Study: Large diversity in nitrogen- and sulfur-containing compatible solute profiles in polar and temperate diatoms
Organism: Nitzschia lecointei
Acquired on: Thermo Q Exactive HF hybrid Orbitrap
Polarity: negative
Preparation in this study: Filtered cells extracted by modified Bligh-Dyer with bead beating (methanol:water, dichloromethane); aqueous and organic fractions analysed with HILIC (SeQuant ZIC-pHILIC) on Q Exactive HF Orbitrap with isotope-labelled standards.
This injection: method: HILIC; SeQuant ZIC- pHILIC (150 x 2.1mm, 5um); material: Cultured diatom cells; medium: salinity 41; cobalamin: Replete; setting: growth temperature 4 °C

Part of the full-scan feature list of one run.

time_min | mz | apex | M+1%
2.80 | 109.040 | 1.9e6 | -
2.80 | 107.035 | 1.7e6 | -
2.80 | 91.029 | 1.4e6 | -
2.80 | 82.040 | 1.4e6 | -
2.80 | 132.056 | 1.2e6 | -
2.80 | 65.013 | 1.0e6 | -
2.80 | 92.024 | 9.9e5 | -
2.80 | 120.056 | 7.7e5 | -
2.88 | 60.983 | 1.2e6 | -
2.89 | 166.054 | 1.5e6 | -
2.92 | 61.996 | 9.2e5 | -
2.94 | 61.001 | 9.0e5 | -
2.96 | 61.017 | 7.9e5 | -
3.03 | 60.967 | 7.6e5 | -
3.14 | 60.983 | 1.1e6 | -
3.16 | 82.953 | 1.2e6 | -
3.16 | 61.000 | 9.5e5 | -
3.25 | 106.040 | 2.4e6 | -
3.34 | 61.995 | 9.7e6 | -
3.40 | 60.983 | 1.0e6 | -
3.43 | 61.002 | 9.5e5 | -
3.48 | 60.983 | 1.2e6 | -
3.52 | 61.001 | 1.1e6 | -
3.68 | 248.973 | 3.1e7 | -
3.72 | 146.965 | 1.8e6 | -
3.74 | 60.983 | 9.2e5 | -
3.75 | 61.987 | 1.1e8 | 0
3.77 | 209.949 | 5.1e6 | -
3.82 | 106.040 | 6.0e6 | -
3.82 | 107.035 | 1.1e6 | -
3.85 | 60.983 | 1.0e6 | -
3.93 | 60.983 | 1.0e6 | -
3.99 | 60.967 | 8.2e5 | -
4.02 | 106.040 | 6.3e6 | -
4.02 | 107.035 | 1.1e6 | -
4.02 | 65.013 | 8.2e5 | -
4.18 | 179.087 | 3.0e6 | -
4.19 | 61.001 | 1.3e6 | -
4.25 | 83.024 | 2.5e6 | -
4.25 | 109.040 | 1.4e6 | -
4.25 | 82.040 | 1.1e6 | -
4.25 | 65.013 | 7.8e5 | -
4.30 | 60.983 | 1.1e6 | -
4.32 | 106.040 | 1.1e7 | 6
4.32 | 107.035 | 2.4e6 | -
4.32 | 132.056 | 1.3e6 | -
4.32 | 91.029 | 1.1e6 | -
4.32 | 120.056 | 9.3e5 | -
4.32 | 145.051 | 7.8e5 | -
4.38 | 107.035 | 8.0e5 | -
4.42 | 60.967 | 1.1e6 | -
4.44 | 60.983 | 9.9e5 | -
4.50 | 106.040 | 7.9e6 | -
4.50 | 132.056 | 1.1e6 | -
4.56 | 61.001 | 1.1e6 | -
4.59 | 106.040 | 1.3e7 | 5
4.59 | 109.040 | 1.8e6 | -
4.59 | 83.024 | 1.6e6 | -
4.59 | 107.035 | 1.6e6 | -
4.59 | 82.040 | 1.6e6 | -
4.59 | 91.029 | 1.4e6 | -
4.59 | 65.013 | 1.3e6 | -
4.59 | 132.056 | 1.2e6 | -
4.59 | 60.983 | 1.1e6 | -
4.59 | 92.024 | 9.6e5 | -
4.59 | 145.051 | 8.3e5 | -
4.63 | 60.967 | 1.2e6 | -
4.78 | 60.967 | 1.1e6 | -
4.92 | 61.000 | 1.2e6 | -
4.94 | 91.029 | 8.8e5 | -
4.97 | 60.983 | 1.0e6 | -
5.01 | 60.967 | 1.2e6 | -
5.03 | 61.017 | 8.1e5 | -
5.04 | 89.023 | 4.3e6 | -
5.07 | 106.040 | 5.9e6 | -
5.07 | 107.035 | 1.2e6 | -
5.07 | 60.983 | 1.1e6 | -
5.07 | 76.969 | 1.0e6 | -
5.09 | 60.983 | 1.0e6 | -
5.21 | 60.983 | 1.1e6 | -
5.26 | 61.001 | 1.3e6 | -
5.29 | 106.040 | 4.3e6 | 5
5.38 | 164.071 | 2.3e6 | -
5.40 | 61.987 | 8.7e6 | -
5.44 | 134.046 | 2.4e6 | -
5.52 | 60.967 | 9.1e5 | -
5.60 | 106.040 | 5.1e6 | -
5.60 | 60.983 | 1.0e6 | -
5.68 | 60.983 | 1.0e6 | -
5.77 | 61.001 | 9.0e5 | -
5.78 | 60.983 | 1.0e6 | -
5.85 | 106.040 | 8.4e6 | 7
5.85 | 83.024 | 2.3e6 | -
5.85 | 107.035 | 1.4e6 | -
5.85 | 109.040 | 1.3e6 | -
5.85 | 82.040 | 1.1e6 | -
5.85 | 91.029 | 9.5e5 | -
5.85 | 132.056 | 9.0e5 | -
5.85 | 65.013 | 8.7e5 | -
5.86 | 78.918 | 3.2e6 | -
5.89 | 61.017 | 9.9e5 | -
5.94 | 60.967 | 1.3e6 | -
5.94 | 60.983 | 1.2e6 | -
6.00 | 106.040 | 1.1e7 | 6
6.00 | 128.034 | 1.8e6 | -
6.00 | 83.024 | 1.8e6 | -
6.00 | 109.040 | 1.4e6 | -
6.00 | 91.029 | 1.4e6 | -
6.00 | 107.035 | 1.3e6 | -
6.00 | 82.040 | 1.2e6 | -
6.00 | 65.013 | 9.4e5 | -
6.03 | 60.983 | 1.1e6 | -
6.05 | 60.967 | 1.0e6 | -
6.08 | 106.040 | 5.0e6 | -
6.27 | 106.040 | 2.4e6 | -
6.30 | 60.967 | 9.3e5 | -
6.31 | 61.016 | 8.3e5 | -
6.36 | 303.682 | 9.1e5 | -
6.38 | 61.987 | 3.2e6 | -
6.39 | 60.983 | 1.1e6 | -
6.41 | 180.842 | 1.4e6 | -
6.48 | 80.916 | 4.9e7 | -
6.48 | 78.918 | 4.2e7 | -
6.48 | 140.918 | 2.1e6 | -
6.50 | 142.916 | 2.1e6 | -
6.53 | 61.001 | 1.3e6 | -
6.55 | 106.040 | 3.4e6 | -
6.63 | 76.969 | 1.0e6 | -
6.64 | 61.000 | 1.1e6 | -
6.64 | 60.983 | 1.0e6 | -
6.69 | 61.987 | 3.4e6 | -
6.73 | 106.040 | 7.4e6 | -
6.73 | 107.035 | 1.2e6 | -
6.75 | 60.983 | 1.1e6 | -
6.81 | 61.987 | 3.1e6 | -
6.81 | 60.967 | 1.1e6 | -
6.83 | 61.017 | 9.2e5 | -
6.88 | 60.983 | 1.2e6 | -
6.91 | 61.987 | 3.4e6 | -
6.91 | 178.844 | 1.3e6 | -
6.97 | 94.980 | 9.0e6 | -
7.00 | 61.000 | 1.2e6 | -
7.02 | 106.040 | 7.0e6 | 6
7.02 | 83.024 | 1.7e6 | -
7.02 | 65.013 | 1.4e6 | -
7.02 | 107.035 | 1.3e6 | -
7.02 | 109.040 | 1.2e6 | -
7.02 | 82.040 | 1.1e6 | -
7.02 | 91.029 | 8.9e5 | -
7.02 | 132.056 | 8.4e5 | -
7.08 | 311.012 | 1.6e6 | -
7.11 | 106.040 | 1.1e7 | -
7.11 | 83.024 | 1.8e6 | -
7.11 | 107.035 | 1.5e6 | -
7.11 | 109.040 | 1.3e6 | -
7.11 | 132.056 | 1.2e6 | -
7.11 | 91.029 | 1.0e6 | -
7.12 | 61.001 | 1.2e6 | -
7.14 | 60.967 | 1.1e6 | -
7.15 | 61.987 | 3.2e6 | -
7.17 | 107.035 | 1.7e6 | -
7.17 | 132.056 | 1.3e6 | -
7.19 | 60.983 | 1.1e6 | -
7.20 | 61.987 | 4.0e6 | -
7.20 | 130.086 | 1.1e6 | -
7.28 | 60.983 | 8.5e5 | -
7.33 | 106.040 | 4.5e6 | -
7.40 | 60.967 | 1.1e6 | -
7.43 | 96.969 | 1.4e6 | -
7.45 | 60.008 | 1.8e6 | -
7.53 | 106.040 | 5.3e6 | 6
7.54 | 60.967 | 7.6e5 | -
7.57 | 83.024 | 1.7e6 | -
7.57 | 60.983 | 8.8e5 | -
7.60 | 61.987 | 3.3e6 | -
7.62 | 78.918 | 7.6e6 | -
7.62 | 134.894 | 2.1e6 | -
7.63 | 128.034 | 1.6e6 | -
7.63 | 60.967 | 8.0e5 | -
7.65 | 428.091 | 1.6e6 | -
7.77 | 61.987 | 3.1e6 | -
7.77 | 107.035 | 1.0e6 | -
7.77 | 132.056 | 7.9e5 | -
7.78 | 106.040 | 5.5e6 | 6
7.78 | 83.024 | 1.2e6 | -
7.85 | 98.966 | 1.1e6 | -
7.88 | 178.072 | 2.4e6 | 7
7.90 | 152.048 | 4.1e6 | 5
7.90 | 116.071 | 2.8e6 | 6
7.90 | 128.034 | 1.2e6 | -
7.93 | 102.055 | 7.9e5 | -
7.94 | 154.045 | 1.4e6 | -
7.94 | 128.034 | 1.1e6 | -
7.96 | 61.987 | 3.0e6 | -
8.00 | 61.987 | 3.0e6 | -
8.03 | 203.082 | 7.9e5 | 18
8.07 | 98.966 | 1.3e6 | -
8.09 | 428.091 | 1.2e6 | 14
8.13 | 92.927 | 9.0e5 | -
8.16 | 79.956 | 1.2e6 | -
